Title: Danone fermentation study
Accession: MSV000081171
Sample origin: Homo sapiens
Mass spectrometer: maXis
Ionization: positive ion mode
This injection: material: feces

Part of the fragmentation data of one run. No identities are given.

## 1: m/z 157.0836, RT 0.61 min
| m/z | rel. int. |
|---|---|
| 82.0648 | 4 |
| 83.0408 | 5 |
| 83.0853 | 4 |
| 96.0545 | 4 |
| 97.0641 | 5 |
| 110.0148 | 4 |
| 111.0853 | 7 |
| 113.0597 | 4 |
| 114.0657 | 3 |
| 115.9649 | 5 |
| 125.0018 | 9 |
| 129.0491 | 3 |
| 133.0375 | 5 |
| 136.0466 | 4 |
| 139.0417 | 3 |
| 139.0736 | 6 |
| 145.0154 | 4 |
| 157.0834 | 100 |

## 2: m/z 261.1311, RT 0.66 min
| m/z | rel. int. |
|---|---|
| 88.0381 | 7 |
| 115.0814 | 7 |
| 125.0992 | 5 |
| 132.1037 | 12 |
| 137.0191 | 6 |
| 191.1077 | 5 |
| 197.1242 | 13 |
| 222.0367 | 5 |
| 225.0376 | 6 |
| 231.0378 | 5 |
| 233.8863 | 7 |
| 241.0412 | 7 |
| 242.1543 | 10 |
| 243.1344 | 21 |
| 251.0786 | 12 |
| 258.1646 | 6 |
| 258.9419 | 8 |
| 261.1294 | 100 |

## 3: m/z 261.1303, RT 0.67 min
| m/z | rel. int. |
|---|---|
| 86.0968 | 4 |
| 88.0407 | 5 |
| 102.9242 | 4 |
| 105.0042 | 5 |
| 116.9092 | 4 |
| 132.1036 | 9 |
| 170.0932 | 5 |
| 173.0929 | 5 |
| 183.0591 | 4 |
| 185.0505 | 4 |
| 188.9323 | 5 |
| 189.0130 | 4 |
| 231.0376 | 4 |
| 236.9493 | 5 |
| 243.1284 | 16 |
| 244.1264 | 6 |
| 252.8638 | 5 |
| 261.1301 | 100 |

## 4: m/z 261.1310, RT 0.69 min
| m/z | rel. int. |
|---|---|
| 84.0453 | 6 |
| 110.0617 | 3 |
| 129.0765 | 4 |
| 148.0175 | 3 |
| 151.0756 | 4 |
| 157.0865 | 3 |
| 158.0858 | 3 |
| 201.0134 | 4 |
| 215.0678 | 3 |
| 216.1244 | 6 |
| 218.7565 | 4 |
| 233.0691 | 4 |
| 234.9605 | 3 |
| 236.9161 | 6 |
| 237.0604 | 3 |
| 241.0573 | 3 |
| 243.1318 | 14 |
| 261.1283 | 100 |

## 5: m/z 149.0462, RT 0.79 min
| m/z | rel. int. |
|---|---|
| 102.9709 | 14 |
| 105.0347 | 100 |
| 121.0253 | 13 |
| 131.9972 | 15 |

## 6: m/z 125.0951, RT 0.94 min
| m/z | rel. int. |
|---|---|
| 83.0483 | 7 |
| 84.0938 | 10 |
| 84.9607 | 24 |
| 93.0207 | 6 |
| 102.9675 | 8 |
| 103.1437 | 9 |
| 105.0429 | 8 |
| 106.9903 | 8 |
| 107.0876 | 15 |
| 111.9953 | 14 |
| 125.0956 | 100 |

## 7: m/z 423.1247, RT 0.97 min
| m/z | rel. int. |
|---|---|
| 105.0311 | 6 |
| 123.0253 | 6 |
| 123.0433 | 17 |
| 124.0448 | 6 |
| 126.0986 | 5 |
| 139.0381 | 56 |
| 141.0448 | 6 |
| 147.0423 | 8 |
| 148.0407 | 7 |
| 164.9700 | 6 |
| 165.0572 | 9 |
| 207.0699 | 8 |
| 215.0567 | 6 |
| 238.9566 | 6 |
| 262.1180 | 7 |
| 274.0953 | 5 |
| 291.0849 | 100 |
| 292.0895 | 15 |

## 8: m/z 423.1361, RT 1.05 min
| m/z | rel. int. |
|---|---|
| 123.0421 | 19 |
| 124.0492 | 12 |
| 139.0383 | 82 |
| 149.0082 | 7 |
| 151.0356 | 7 |
| 153.0568 | 10 |
| 165.0527 | 11 |
| 198.9992 | 9 |
| 207.0646 | 16 |
| 261.1044 | 11 |
| 268.9035 | 10 |
| 273.0715 | 8 |
| 280.9820 | 7 |
| 289.2967 | 9 |
| 291.0881 | 100 |
| 292.0980 | 16 |
| 326.7983 | 7 |
| 407.1381 | 8 |

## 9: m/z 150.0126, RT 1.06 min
| m/z | rel. int. |
|---|---|
| 77.0403 | 9 |
| 84.9613 | 8 |
| 105.0336 | 100 |
| 106.0345 | 9 |
| 108.9923 | 9 |
| 122.0286 | 9 |
| 135.1021 | 25 |
| 139.0287 | 15 |
| 150.0131 | 31 |

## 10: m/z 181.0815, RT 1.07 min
| m/z | rel. int. |
|---|---|
| 84.9604 | 5 |
| 96.9924 | 7 |
| 113.9660 | 10 |
| 125.0199 | 8 |
| 129.9801 | 7 |
| 131.9751 | 11 |
| 139.9590 | 7 |
| 141.9577 | 6 |
| 157.9675 | 8 |
| 159.9685 | 11 |
| 164.0814 | 8 |
| 165.0686 | 10 |
| 175.9823 | 5 |
| 181.0813 | 100 |

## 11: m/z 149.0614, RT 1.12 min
| m/z | rel. int. |
|---|---|
| 81.0746 | 1 |
| 92.9862 | 2 |
| 98.9997 | 2 |
| 105.0344 | 17 |
| 107.0891 | 2 |
| 110.0118 | 1 |
| 121.9649 | 1 |
| 132.0448 | 1 |
| 135.1051 | 3 |
| 137.0394 | 2 |
| 143.0020 | 1 |
| 144.0350 | 2 |
| 146.0232 | 1 |
| 147.0280 | 2 |
| 149.0586 | 100 |

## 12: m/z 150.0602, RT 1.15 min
| m/z | rel. int. |
|---|---|
| 105.0333 | 92 |
| 105.0649 | 11 |
| 118.9038 | 12 |
| 128.0187 | 11 |
| 132.0051 | 23 |
| 133.9886 | 19 |
| 135.0981 | 29 |
| 138.0231 | 24 |
| 139.9854 | 14 |
| 147.0489 | 16 |
| 150.0623 | 100 |

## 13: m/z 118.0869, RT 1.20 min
| m/z | rel. int. |
|---|---|
| 76.9347 | 5 |
| 77.9333 | 5 |
| 118.0854 | 100 |

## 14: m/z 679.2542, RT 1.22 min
| m/z | rel. int. |
|---|---|
| 265.0667 | 4 |
| 337.1062 | 50 |
| 338.1024 | 10 |
| 339.1194 | 7 |
| 365.1393 | 100 |
| 366.1386 | 32 |
| 368.1418 | 4 |
| 377.0930 | 4 |
| 382.8863 | 5 |
| 403.0019 | 6 |
| 426.9521 | 4 |
| 481.0021 | 4 |
| 512.1293 | 5 |
| 515.2147 | 5 |
| 545.5668 | 4 |
| 548.0505 | 7 |
| 627.4574 | 5 |
| 645.0647 | 5 |

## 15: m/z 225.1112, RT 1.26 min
| m/z | rel. int. |
|---|---|
| 95.0854 | 8 |
| 105.0340 | 9 |
| 107.0808 | 10 |
| 152.0361 | 7 |
| 154.9423 | 8 |
| 159.0437 | 9 |
| 160.0761 | 8 |
| 161.9471 | 8 |
| 184.9663 | 7 |
| 197.0510 | 6 |
| 201.0769 | 8 |
| 202.9788 | 11 |
| 205.0561 | 10 |
| 207.1708 | 9 |
| 208.1296 | 7 |
| 210.1549 | 10 |
| 223.1307 | 8 |
| 225.1088 | 100 |

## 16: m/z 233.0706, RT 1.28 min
| m/z | rel. int. |
|---|---|
| 105.0351 | 100 |
| 124.9932 | 27 |
| 160.9856 | 15 |
| 163.0226 | 23 |
| 165.9398 | 18 |
| 166.9209 | 16 |
| 168.9440 | 20 |
| 200.0311 | 21 |
| 208.9461 | 30 |
| 209.0622 | 29 |
| 209.9454 | 21 |
| 211.9439 | 19 |
| 215.0264 | 71 |
| 215.1029 | 28 |
| 216.0329 | 21 |
| 218.0677 | 32 |
| 230.0286 | 25 |

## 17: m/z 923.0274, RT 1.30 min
| m/z | rel. int. |
|---|---|
| 212.9145 | 15 |
| 234.9601 | 9 |
| 245.9357 | 12 |
| 247.9285 | 13 |
| 250.9094 | 14 |
| 321.9308 | 17 |
| 339.9406 | 20 |
| 341.9441 | 11 |
| 342.9149 | 12 |
| 453.9502 | 28 |
| 454.9299 | 9 |
| 461.9849 | 10 |
| 545.9478 | 18 |
| 563.9662 | 10 |
| 565.9587 | 32 |
| 677.9761 | 100 |
| 789.9918 | 95 |
| 790.9950 | 9 |

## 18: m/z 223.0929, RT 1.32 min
| m/z | rel. int. |
|---|---|
| 95.0852 | 12 |
| 136.9265 | 8 |
| 141.9565 | 10 |
| 147.0768 | 7 |
| 154.9409 | 8 |
| 159.9717 | 8 |
| 160.1168 | 7 |
| 163.0768 | 9 |
| 165.0865 | 7 |
| 174.2059 | 9 |
| 197.0097 | 9 |
| 198.9694 | 6 |
| 198.9856 | 9 |
| 199.1337 | 7 |
| 201.0036 | 9 |
| 201.0919 | 15 |
| 219.0581 | 7 |
| 223.0909 | 100 |

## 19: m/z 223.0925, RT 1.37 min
| m/z | rel. int. |
|---|---|
| 105.0313 | 12 |
| 123.0788 | 7 |
| 123.1179 | 7 |
| 133.0515 | 9 |
| 134.0934 | 6 |
| 139.0834 | 10 |
| 144.0093 | 7 |
| 149.0577 | 6 |
| 158.0945 | 6 |
| 159.9458 | 10 |
| 159.9753 | 9 |
| 172.9568 | 7 |
| 179.1194 | 10 |
| 179.9745 | 8 |
| 198.9535 | 6 |
| 201.0424 | 7 |
| 218.0401 | 7 |
| 223.0916 | 100 |

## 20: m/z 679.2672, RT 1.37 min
| m/z | rel. int. |
|---|---|
| 182.9324 | 6 |
| 257.0765 | 7 |
| 287.1187 | 6 |
| 337.1069 | 48 |
| 338.1046 | 15 |
| 365.0587 | 9 |
| 365.1378 | 100 |
| 366.0574 | 6 |
| 366.1391 | 35 |
| 390.9749 | 6 |
| 403.9905 | 8 |
| 415.7297 | 5 |
| 542.3506 | 5 |
| 582.5916 | 6 |
| 599.1059 | 6 |
| 615.4762 | 8 |
| 633.1596 | 6 |
| 636.8176 | 5 |

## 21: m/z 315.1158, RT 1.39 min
| m/z | rel. int. |
|---|---|
| 105.0357 | 12 |
| 149.0595 | 100 |
| 150.0621 | 11 |

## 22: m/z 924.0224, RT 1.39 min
| m/z | rel. int. |
|---|---|
| 321.9321 | 4 |
| 565.9686 | 4 |
| 677.9750 | 8 |
| 789.9893 | 10 |
| 922.0099 | 100 |
| 924.0275 | 4 |

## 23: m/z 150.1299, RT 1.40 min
| m/z | rel. int. |
|---|---|
| 95.0513 | 14 |
| 99.0035 | 12 |
| 104.9202 | 17 |
| 105.0318 | 68 |
| 116.9710 | 19 |
| 123.1151 | 13 |
| 124.9885 | 10 |
| 132.0008 | 12 |
| 132.0453 | 10 |
| 134.9433 | 13 |
| 150.1268 | 100 |

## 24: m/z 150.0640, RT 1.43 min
| m/z | rel. int. |
|---|---|
| 80.9934 | 26 |
| 89.0647 | 30 |
| 94.0655 | 26 |
| 95.0473 | 31 |
| 105.0320 | 100 |
| 106.0320 | 34 |
| 121.9675 | 25 |
| 122.0163 | 24 |
| 132.0968 | 22 |
| 135.1046 | 72 |
| 139.0508 | 39 |
| 143.0008 | 20 |
| 150.0649 | 77 |

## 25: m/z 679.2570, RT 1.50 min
| m/z | rel. int. |
|---|---|
| 167.0753 | 4 |
| 187.0558 | 3 |
| 207.9878 | 4 |
| 337.1032 | 41 |
| 338.1077 | 9 |
| 357.2509 | 4 |
| 363.0645 | 4 |
| 365.0386 | 4 |
| 365.1348 | 100 |
| 366.1363 | 15 |
| 402.9055 | 4 |
| 477.0542 | 4 |
| 502.0128 | 3 |
| 508.9654 | 3 |
| 582.5375 | 3 |
| 599.0502 | 4 |

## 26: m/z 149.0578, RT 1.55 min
| m/z | rel. int. |
|---|---|
| 98.9770 | 2 |
| 105.0329 | 19 |
| 106.0396 | 3 |
| 122.0175 | 2 |
| 125.1380 | 3 |
| 135.1067 | 2 |
| 137.0024 | 3 |
| 149.0593 | 100 |

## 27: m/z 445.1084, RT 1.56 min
| m/z | rel. int. |
|---|---|
| 105.0346 | 59 |
| 139.0456 | 68 |
| 173.0052 | 61 |
| 175.0692 | 46 |
| 176.0795 | 52 |
| 187.0232 | 63 |
| 220.0461 | 52 |
| 223.0932 | 61 |
| 237.0350 | 70 |
| 265.1447 | 100 |
| 266.1396 | 46 |
| 288.9921 | 59 |
| 291.0962 | 63 |
| 295.0891 | 48 |
| 348.1074 | 48 |
| 404.0187 | 52 |
| 442.1947 | 56 |
| 443.1597 | 72 |

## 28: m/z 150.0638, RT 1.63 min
| m/z | rel. int. |
|---|---|
| 80.0461 | 19 |
| 82.0101 | 12 |
| 105.0333 | 100 |
| 117.0233 | 15 |
| 122.0194 | 31 |
| 132.0034 | 16 |
| 135.1064 | 18 |
| 139.0004 | 12 |
| 146.0265 | 11 |
| 147.0453 | 16 |
| 150.0616 | 100 |

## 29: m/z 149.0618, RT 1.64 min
| m/z | rel. int. |
|---|---|
| 105.0330 | 20 |
| 106.0344 | 2 |
| 116.0192 | 3 |
| 121.9638 | 3 |
| 122.0268 | 4 |
| 132.0038 | 3 |
| 135.1031 | 2 |
| 139.0313 | 3 |
| 147.0467 | 3 |
| 149.0584 | 100 |

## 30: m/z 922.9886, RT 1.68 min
| m/z | rel. int. |
|---|---|
| 245.9368 | 17 |
| 247.9307 | 14 |
| 256.9748 | 13 |
| 299.9261 | 12 |
| 321.9299 | 12 |
| 341.9361 | 12 |
| 342.9207 | 10 |
| 360.9288 | 10 |
| 433.9432 | 25 |
| 453.9470 | 10 |
| 545.9605 | 11 |
| 565.9644 | 31 |
| 566.9591 | 10 |
| 657.9769 | 13 |
| 675.9778 | 10 |
| 677.9778 | 75 |
| 789.9872 | 100 |
| 790.9919 | 23 |

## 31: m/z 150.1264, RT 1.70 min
| m/z | rel. int. |
|---|---|
| 105.0349 | 26 |
| 106.0379 | 10 |
| 109.0648 | 10 |
| 121.0653 | 9 |
| 121.1024 | 12 |
| 128.0182 | 10 |
| 131.9736 | 8 |
| 140.9895 | 11 |
| 148.0410 | 10 |
| 150.1248 | 100 |

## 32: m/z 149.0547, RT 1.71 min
| m/z | rel. int. |
|---|---|
| 105.0334 | 29 |
| 106.0390 | 4 |
| 107.8610 | 2 |
| 117.0126 | 3 |
| 127.0000 | 2 |
| 135.0939 | 3 |
| 143.0387 | 2 |
| 149.0581 | 100 |

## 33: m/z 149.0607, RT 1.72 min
| m/z | rel. int. |
|---|---|
| 77.0285 | 2 |
| 93.0674 | 3 |
| 105.0346 | 21 |
| 106.0348 | 4 |
| 121.9636 | 2 |
| 126.9969 | 3 |
| 135.1025 | 2 |
| 149.0586 | 100 |

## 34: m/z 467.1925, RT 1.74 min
| m/z | rel. int. |
|---|---|
| 149.0556 | 75 |
| 167.0677 | 100 |
| 199.0187 | 82 |
| 216.0623 | 66 |
| 241.0509 | 91 |
| 259.0154 | 59 |
| 265.1428 | 73 |
| 301.8144 | 61 |
| 337.1040 | 86 |
| 352.9984 | 84 |
| 355.9321 | 91 |
| 358.0964 | 64 |
| 358.2604 | 82 |
| 396.1530 | 57 |
| 415.0488 | 73 |
| 421.9551 | 84 |
| 438.0888 | 61 |
| 465.1808 | 61 |

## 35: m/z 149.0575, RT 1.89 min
| m/z | rel. int. |
|---|---|
| 78.9977 | 2 |
| 97.0075 | 1 |
| 104.0587 | 3 |
| 105.0329 | 16 |
| 116.0237 | 2 |
| 120.0274 | 2 |
| 130.0399 | 2 |
| 133.0256 | 2 |
| 134.0946 | 2 |
| 134.1127 | 3 |
| 136.0444 | 2 |
| 138.0477 | 2 |
| 146.0599 | 2 |
| 149.0594 | 100 |

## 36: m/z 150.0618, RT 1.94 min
| m/z | rel. int. |
|---|---|
| 93.0718 | 25 |
| 105.0334 | 100 |
| 106.0371 | 18 |
| 115.0226 | 25 |
| 122.8339 | 37 |
| 131.0832 | 20 |
| 131.9943 | 54 |
| 134.0960 | 19 |
| 135.1075 | 41 |
| 136.1057 | 14 |
| 147.0216 | 25 |
| 150.0606 | 82 |

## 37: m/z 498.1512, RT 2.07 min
| m/z | rel. int. |
|---|---|
| 113.1180 | 9 |
| 115.0385 | 10 |
| 125.0579 | 13 |
| 133.0534 | 11 |
| 153.0543 | 26 |
| 154.0583 | 16 |
| 155.0692 | 8 |
| 185.0478 | 10 |
| 185.0802 | 100 |
| 186.0847 | 16 |
| 197.0820 | 9 |
| 209.0821 | 26 |
| 227.0834 | 9 |
| 259.0382 | 10 |
| 281.0956 | 17 |
| 317.0820 | 9 |
| 361.1006 | 11 |
| 498.1449 | 58 |

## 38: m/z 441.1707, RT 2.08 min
| m/z | rel. int. |
|---|---|
| 127.0378 | 5 |
| 204.0745 | 8 |
| 210.0447 | 4 |
| 229.0764 | 4 |
| 259.0764 | 7 |
| 285.0693 | 5 |
| 291.0467 | 5 |
| 300.0336 | 4 |
| 306.0684 | 6 |
| 337.0960 | 7 |
| 339.1176 | 4 |
| 388.0559 | 5 |
| 405.9601 | 5 |
| 406.0272 | 5 |
| 418.0900 | 4 |
| 432.1395 | 5 |
| 439.2048 | 5 |
| 441.1736 | 100 |

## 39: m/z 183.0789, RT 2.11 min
| m/z | rel. int. |
|---|---|
| 113.9629 | 21 |
| 117.9799 | 11 |
| 123.0803 | 6 |
| 126.0455 | 10 |
| 141.9471 | 7 |
| 141.9584 | 9 |
| 143.0050 | 8 |
| 153.1097 | 17 |
| 154.0862 | 6 |
| 159.9677 | 39 |
| 161.0620 | 45 |
| 161.9713 | 7 |
| 163.0269 | 27 |
| 165.0665 | 9 |
| 167.0676 | 9 |
| 176.9857 | 7 |
| 178.0650 | 7 |
| 183.0778 | 100 |

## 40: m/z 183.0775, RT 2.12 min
| m/z | rel. int. |
|---|---|
| 97.9708 | 3 |
| 113.0571 | 3 |
| 113.9649 | 8 |
| 127.0344 | 6 |
| 135.9938 | 4 |
| 145.0155 | 4 |
| 148.0526 | 17 |
| 151.0544 | 6 |
| 156.9827 | 3 |
| 159.0672 | 5 |
| 159.8939 | 4 |
| 159.9672 | 3 |
| 161.0643 | 19 |
| 165.0924 | 5 |
| 175.0653 | 5 |
| 183.0757 | 100 |

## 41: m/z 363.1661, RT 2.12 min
| m/z | rel. int. |
|---|---|
| 122.8816 | 5 |
| 132.1025 | 6 |
| 149.0201 | 5 |
| 163.0781 | 6 |
| 169.1196 | 5 |
| 171.0341 | 6 |
| 206.1545 | 5 |
| 216.0863 | 5 |
| 233.0703 | 7 |
| 242.1237 | 5 |
| 272.0707 | 5 |
| 299.0515 | 5 |
| 301.1647 | 4 |
| 305.1573 | 10 |
| 322.0595 | 6 |
| 347.1659 | 5 |
| 353.0219 | 5 |
| 363.1627 | 100 |

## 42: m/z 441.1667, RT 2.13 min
| m/z | rel. int. |
|---|---|
| 81.0695 | 59 |
| 83.0490 | 66 |
| 135.1190 | 61 |
| 177.0538 | 61 |
| 204.0755 | 56 |
| 255.0608 | 76 |
| 280.0682 | 63 |
| 281.1347 | 63 |
| 345.0447 | 73 |
| 375.3268 | 100 |
| 382.2300 | 59 |
| 394.1406 | 71 |
| 414.0814 | 68 |
| 416.8302 | 68 |
| 417.0609 | 63 |
| 425.2054 | 63 |
| 426.2302 | 71 |
| 428.8534 | 98 |

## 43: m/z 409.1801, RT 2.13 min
| m/z | rel. int. |
|---|---|
| 119.0845 | 7 |
| 123.0449 | 7 |
| 124.0380 | 7 |
| 203.0501 | 9 |
| 212.1205 | 7 |
| 253.0950 | 8 |
| 257.1327 | 9 |
| 266.9770 | 9 |
| 277.1515 | 11 |
| 278.1616 | 8 |
| 321.1189 | 8 |
| 342.9674 | 7 |
| 365.1387 | 19 |
| 371.2098 | 8 |
| 391.1940 | 12 |
| 407.1817 | 28 |
| 407.2342 | 11 |
| 409.1839 | 100 |

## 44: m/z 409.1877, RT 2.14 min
| m/z | rel. int. |
|---|---|
| 114.0642 | 6 |
| 156.0779 | 8 |
| 177.0097 | 8 |
| 180.0434 | 8 |
| 186.1095 | 6 |
| 193.0866 | 7 |
| 194.9960 | 10 |
| 251.1491 | 10 |
| 257.0661 | 7 |
| 285.0678 | 9 |
| 296.8629 | 7 |
| 349.1319 | 6 |
| 369.0115 | 7 |
| 391.1876 | 8 |
| 392.2065 | 7 |
| 393.1926 | 7 |
| 407.1953 | 14 |
| 409.1908 | 100 |

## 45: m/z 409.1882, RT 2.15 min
| m/z | rel. int. |
|---|---|
| 149.0621 | 7 |
| 174.8861 | 6 |
| 188.0802 | 5 |
| 199.0690 | 5 |
| 207.0536 | 7 |
| 218.1110 | 5 |
| 243.0616 | 7 |
| 251.1247 | 6 |
| 271.9525 | 5 |
| 298.1115 | 5 |
| 306.0769 | 5 |
| 341.1392 | 6 |
| 342.0375 | 5 |
| 391.1507 | 12 |
| 391.1999 | 26 |
| 407.1867 | 9 |
| 407.2175 | 7 |
| 409.1934 | 100 |

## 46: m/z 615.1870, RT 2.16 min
| m/z | rel. int. |
|---|---|
| 140.0674 | 3 |
| 230.0792 | 3 |
| 281.1064 | 3 |
| 285.0771 | 4 |
| 301.0733 | 15 |
| 337.0623 | 7 |
| 337.1048 | 100 |
| 338.1083 | 25 |
| 356.1229 | 4 |
| 418.1058 | 4 |
| 443.6939 | 3 |
| 472.1119 | 3 |
| 517.9858 | 3 |

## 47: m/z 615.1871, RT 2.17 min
| m/z | rel. int. |
|---|---|
| 301.0728 | 10 |
| 337.1035 | 100 |
| 338.1061 | 21 |

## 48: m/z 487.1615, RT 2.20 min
| m/z | rel. int. |
|---|---|
| 209.0777 | 39 |
| 210.0809 | 5 |
| 301.0047 | 3 |
| 301.0728 | 100 |
| 302.0740 | 15 |
| 303.0685 | 5 |

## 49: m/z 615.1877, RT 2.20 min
| m/z | rel. int. |
|---|---|
| 301.0714 | 16 |
| 337.1044 | 100 |
| 338.1078 | 22 |

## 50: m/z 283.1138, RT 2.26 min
| m/z | rel. int. |
|---|---|
| 105.0309 | 4 |
| 142.0898 | 5 |
| 143.0977 | 12 |
| 149.0509 | 5 |
| 153.0477 | 5 |
| 172.0577 | 5 |
| 186.9648 | 5 |
| 200.0900 | 7 |
| 203.0858 | 5 |
| 206.0407 | 6 |
| 228.0911 | 9 |
| 237.1640 | 4 |
| 249.1435 | 5 |
| 265.1413 | 21 |
| 267.1153 | 7 |
| 277.0290 | 4 |
| 281.1377 | 9 |
| 283.1163 | 100 |

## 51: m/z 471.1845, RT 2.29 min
| m/z | rel. int. |
|---|---|
| 139.0750 | 4 |
| 234.0860 | 17 |
| 235.0964 | 5 |
| 243.0775 | 6 |
| 245.0996 | 4 |
| 259.0782 | 4 |
| 283.1488 | 4 |
| 306.0758 | 5 |
| 317.1068 | 5 |
| 339.1917 | 4 |
| 349.1743 | 4 |
| 360.1612 | 4 |
| 386.1456 | 4 |
| 407.0036 | 4 |
| 450.2038 | 4 |
| 468.6746 | 4 |
| 469.1255 | 6 |
| 471.1851 | 100 |

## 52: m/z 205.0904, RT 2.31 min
| m/z | rel. int. |
|---|---|
| 106.0308 | 9 |
| 109.1030 | 7 |
| 120.0801 | 6 |
| 123.0469 | 9 |
| 123.0819 | 9 |
| 133.9800 | 7 |
| 141.0248 | 10 |
| 149.0980 | 7 |
| 162.9989 | 8 |
| 163.0274 | 6 |
| 165.0773 | 8 |
| 173.0384 | 8 |
| 174.9801 | 8 |
| 181.9737 | 8 |
| 183.0525 | 8 |
| 183.0781 | 21 |
| 189.1327 | 7 |
| 205.0908 | 100 |

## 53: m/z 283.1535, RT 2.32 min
| m/z | rel. int. |
|---|---|
| 126.0879 | 4 |
| 127.9762 | 3 |
| 149.0633 | 3 |
| 178.0072 | 3 |
| 179.1045 | 3 |
| 187.0609 | 4 |
| 188.1143 | 5 |
| 202.1226 | 5 |
| 202.9930 | 3 |
| 207.1007 | 3 |
| 223.1467 | 3 |
| 234.0725 | 3 |
| 237.1074 | 3 |
| 256.8725 | 5 |
| 265.1101 | 3 |
| 265.1398 | 12 |
| 281.1349 | 17 |
| 283.1498 | 100 |

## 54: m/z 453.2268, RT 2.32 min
| m/z | rel. int. |
|---|---|
| 98.1031 | 6 |
| 207.1147 | 6 |
| 226.1677 | 6 |
| 239.1179 | 6 |
| 257.0869 | 6 |
| 281.1334 | 13 |
| 291.0585 | 6 |
| 291.1246 | 6 |
| 339.2235 | 6 |
| 381.6742 | 6 |
| 400.1294 | 6 |
| 401.0832 | 7 |
| 409.1754 | 13 |
| 435.2180 | 28 |
| 436.2202 | 5 |
| 450.7118 | 9 |
| 451.2211 | 10 |
| 453.2296 | 100 |

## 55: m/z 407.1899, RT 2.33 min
| m/z | rel. int. |
|---|---|
| 150.9875 | 6 |
| 167.0714 | 6 |
| 209.0797 | 10 |
| 233.0661 | 6 |
| 234.0705 | 7 |
| 241.1245 | 7 |
| 241.1592 | 6 |
| 242.0347 | 7 |
| 248.0625 | 9 |
| 249.1035 | 6 |
| 269.1456 | 6 |
| 271.0950 | 6 |
| 322.9996 | 7 |
| 326.1832 | 10 |
| 344.6912 | 7 |
| 349.1760 | 10 |
| 405.2234 | 7 |
| 407.1905 | 100 |

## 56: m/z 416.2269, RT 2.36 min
| m/z | rel. int. |
|---|---|
| 83.0891 | 35 |
| 115.0401 | 35 |
| 123.0867 | 58 |
| 123.1149 | 57 |
| 146.0507 | 38 |
| 150.0168 | 40 |
| 156.0935 | 49 |
| 159.0678 | 51 |
| 168.0811 | 42 |
| 170.8209 | 47 |
| 202.1035 | 100 |
| 206.9902 | 52 |
| 216.1265 | 96 |
| 251.1368 | 38 |
| 277.0250 | 44 |
| 305.0946 | 39 |
| 351.1334 | 38 |
| 356.0338 | 39 |

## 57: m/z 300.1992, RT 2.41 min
| m/z | rel. int. |
|---|---|
| 102.0910 | 11 |
| 105.0337 | 10 |
| 123.1135 | 13 |
| 124.1180 | 12 |
| 145.1083 | 8 |
| 159.0633 | 13 |
| 161.1311 | 7 |
| 176.1003 | 9 |
| 193.0265 | 7 |
| 193.1378 | 100 |
| 202.1073 | 27 |
| 216.1203 | 20 |
| 244.0922 | 8 |
| 257.2461 | 20 |
| 264.0738 | 8 |
| 281.1057 | 13 |
| 298.1795 | 10 |
| 300.1995 | 80 |

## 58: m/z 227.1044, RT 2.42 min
| m/z | rel. int. |
|---|---|
| 81.0375 | 8 |
| 117.0683 | 6 |
| 121.1008 | 5 |
| 139.0532 | 7 |
| 149.0555 | 8 |
| 150.0086 | 7 |
| 153.9551 | 5 |
| 159.9408 | 5 |
| 161.0622 | 11 |
| 163.0026 | 6 |
| 180.1376 | 5 |
| 192.1047 | 5 |
| 199.0443 | 5 |
| 205.0840 | 7 |
| 207.0568 | 6 |
| 211.1271 | 5 |
| 225.0303 | 5 |
| 227.1028 | 100 |

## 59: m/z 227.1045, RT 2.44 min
| m/z | rel. int. |
|---|---|
| 77.0394 | 5 |
| 96.0424 | 4 |
| 105.0340 | 15 |
| 123.0603 | 5 |
| 127.0752 | 6 |
| 151.1160 | 6 |
| 163.1781 | 5 |
| 163.9410 | 7 |
| 167.1489 | 7 |
| 185.0730 | 9 |
| 191.1409 | 5 |
| 205.9600 | 6 |
| 207.0512 | 6 |
| 209.1132 | 6 |
| 210.9581 | 5 |
| 211.0941 | 5 |
| 216.0500 | 7 |
| 227.1029 | 100 |

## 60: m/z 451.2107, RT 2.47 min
| m/z | rel. int. |
|---|---|
| 149.0623 | 10 |
| 175.0760 | 9 |
| 176.0863 | 6 |
| 193.0819 | 6 |
| 277.1011 | 15 |
| 278.0974 | 5 |
| 279.0846 | 9 |
| 280.1218 | 7 |
| 337.1443 | 7 |
| 347.1441 | 9 |
| 358.1439 | 6 |
| 389.1778 | 5 |
| 393.2058 | 26 |
| 396.0044 | 5 |
| 413.1551 | 5 |
| 421.1724 | 5 |
| 449.2013 | 6 |
| 451.2149 | 100 |
